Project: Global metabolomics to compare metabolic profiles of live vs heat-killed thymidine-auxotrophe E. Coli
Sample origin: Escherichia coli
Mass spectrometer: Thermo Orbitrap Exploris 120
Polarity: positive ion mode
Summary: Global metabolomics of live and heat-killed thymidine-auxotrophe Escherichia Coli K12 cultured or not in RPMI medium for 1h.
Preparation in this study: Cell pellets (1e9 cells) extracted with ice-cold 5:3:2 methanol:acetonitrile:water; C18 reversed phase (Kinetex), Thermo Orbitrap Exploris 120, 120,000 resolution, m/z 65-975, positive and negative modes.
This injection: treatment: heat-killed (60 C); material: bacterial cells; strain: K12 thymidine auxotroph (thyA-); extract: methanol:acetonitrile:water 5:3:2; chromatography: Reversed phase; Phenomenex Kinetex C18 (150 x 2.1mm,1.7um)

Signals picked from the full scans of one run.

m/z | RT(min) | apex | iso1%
99.092 | 2.13 | 1.5e5 | -
123.079 | 2.13 | 1.2e5 | -
194.140 | 2.13 | 1.2e5 | -
98.071 | 2.13 | 1.1e5 | -
837.346 | 2.13 | 8.1e4 | -
183.174 | 2.13 | 8.1e4 | -
247.097 | 2.13 | 8.0e4 | -
89.008 | 2.13 | 7.7e4 | -
411.358 | 2.13 | 6.0e4 | -
190.109 | 2.13 | 5.3e4 | -
477.267 | 2.13 | 4.8e4 | -
383.185 | 2.13 | 4.5e4 | -
165.164 | 2.13 | 4.3e4 | -
439.314 | 2.14 | 4.1e5 | 30
88.371 | 2.14 | 3.4e5 | -
413.288 | 2.14 | 2.2e5 | -
463.805 | 2.14 | 1.9e5 | 63
441.792 | 2.14 | 1.6e5 | -
861.436 | 2.14 | 1.4e5 | -
165.113 | 2.14 | 1.4e5 | -
88.483 | 2.14 | 1.4e5 | -
514.244 | 2.14 | 1.3e5 | -
519.199 | 2.14 | 9.5e4 | -
131.070 | 2.14 | 8.8e4 | -
882.415 | 2.14 | 8.8e4 | -
446.689 | 2.14 | 7.2e4 | -
171.117 | 2.14 | 6.8e4 | -
269.128 | 2.14 | 6.6e4 | -
166.098 | 2.14 | 5.5e4 | -
496.304 | 2.14 | 5.5e5 | 32
419.779 | 2.14 | 1.5e5 | -
490.280 | 2.14 | 1.1e5 | -
254.267 | 2.14 | 8.8e4 | -
860.595 | 2.14 | 6.5e4 | -
273.617 | 2.14 | 3.6e4 | -
417.301 | 2.15 | 2.2e5 | 45
816.568 | 2.15 | 1.6e5 | -
100.395 | 2.15 | 1.6e5 | -
495.236 | 2.15 | 1.3e5 | -
137.133 | 2.15 | 8.9e4 | -
